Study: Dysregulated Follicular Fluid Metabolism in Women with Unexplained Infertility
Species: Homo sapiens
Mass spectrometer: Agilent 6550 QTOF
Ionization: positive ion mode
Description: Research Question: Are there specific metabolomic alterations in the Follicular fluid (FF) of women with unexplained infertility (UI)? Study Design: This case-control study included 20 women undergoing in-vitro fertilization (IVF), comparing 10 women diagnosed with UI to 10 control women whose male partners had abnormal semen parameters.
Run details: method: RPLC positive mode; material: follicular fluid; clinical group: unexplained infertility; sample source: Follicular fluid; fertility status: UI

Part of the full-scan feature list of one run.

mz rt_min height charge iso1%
341.2614 8.31 6.2e3 - -
263.2326 8.31 5.9e3 - -
444.3243 8.31 5.7e3 - -
568.2408 8.31 5.7e3 - -
457.3595 8.31 5.6e3 - -
534.3688 8.31 5.6e3 - -
420.3032 8.31 5.6e3 - -
409.2694 8.31 5.5e3 - -
364.3364 8.31 5.4e3 - -
522.4439 8.31 5.3e3 - -
384.3300 8.31 5.2e3 - -
372.2116 8.31 5.0e3 - -
269.0955 8.31 4.8e3 - -
442.2578 8.31 4.7e3 - -
349.2712 8.31 4.6e3 - -
193.1550 8.31 4.4e3 - -
560.3325 8.31 4.3e3 - -
412.3342 8.31 4.2e3 - -
365.3127 8.31 3.9e3 - -
444.3598 8.31 3.9e3 - -
409.3362 8.31 3.8e3 - -
285.2373 8.31 3.8e3 - -
333.2755 8.31 3.6e3 - -
351.2945 8.31 3.5e3 - -
417.3296 8.35 1.7e4 1 38
500.2728 8.35 1.6e4 - -
411.2839 8.35 1.5e4 - -
489.3321 8.35 1.3e4 - -
540.3570 8.35 1.3e4 1 30
540.3008 8.35 1.3e4 1 35
564.2985 8.35 1.3e4 1 35
606.3431 8.35 1.3e4 1 39
961.6128 8.35 1.2e4 1 49
386.3203 8.35 1.2e4 1 26
383.3238 8.35 1.1e4 - -
281.2422 8.35 8.8e3 - -
488.3042 8.35 8.8e3 - -
532.2822 8.35 8.5e3 - -
493.3041 8.35 7.2e3 - -
458.3445 8.35 7.0e3 - -
368.3092 8.35 6.9e3 - -
632.3555 8.35 6.2e3 - -
439.3463 8.35 6.0e3 - -
251.1733 8.35 5.6e3 - -
524.3127 8.35 5.4e3 - -
439.3805 8.35 5.1e3 - -
501.2858 8.35 5.1e3 - -
371.2517 8.35 4.5e3 - -
586.4097 8.35 4.4e3 - -
441.2556 8.35 3.9e3 - -
454.3687 8.35 3.8e3 - -
604.3245 8.35 3.7e3 - -
453.3613 8.35 3.6e3 - -
578.2718 8.35 3.4e3 - -
337.2689 8.42 1.7e4 1 26
476.3064 8.42 1.5e4 1 32
524.2702 8.42 1.5e4 1 33
442.3483 8.42 1.4e4 - -
512.4077 8.42 1.1e4 1 32
385.2833 8.42 7.8e3 - -
488.3507 8.42 7.2e3 - -
324.2847 8.42 6.7e3 - -
408.3615 8.42 6.5e3 - -
600.2715 8.42 6.1e3 - -
449.1421 8.42 5.9e3 - -
570.2372 8.42 5.8e3 - -
344.2166 8.42 5.3e3 - -
363.3008 8.42 5.2e3 - -
438.3340 8.42 4.9e3 - -
191.1029 8.42 4.7e3 - -
443.3786 8.42 4.7e3 - -
594.2551 8.42 4.7e3 - -
511.3769 8.42 4.6e3 - -
422.3764 8.42 4.4e3 - -
307.2579 8.42 4.3e3 - -
299.2523 8.42 4.3e3 - -
583.3693 8.42 4.2e3 - -
971.5975 8.42 4.1e3 - -
348.2845 8.42 4.0e3 - -
319.2808 8.42 3.6e3 - -
624.3634 8.42 3.5e3 - -
505.2118 8.42 3.5e3 - -
485.2772 8.42 3.4e3 - -
648.3847 8.42 3.3e3 - -
240.0948 8.42 3.2e3 - -
975.6280 8.46 1.5e4 1 49
558.2885 8.46 9.9e3 1 36
550.3282 8.46 7.5e3 - -
533.3598 8.46 7.4e3 - -
464.3074 8.46 6.8e3 - -
995.5965 8.46 5.8e3 1 71
646.3716 8.46 5.1e3 - -
582.2860 8.46 4.7e3 - -
452.3871 8.46 4.5e3 - -
514.2962 8.46 4.5e3 - -
530.3131 8.46 4.3e3 - -
436.2778 8.46 4.0e3 - -
618.3407 8.46 3.6e3 - -
525.1732 8.46 3.3e3 - -
630.4354 8.46 3.1e3 - -
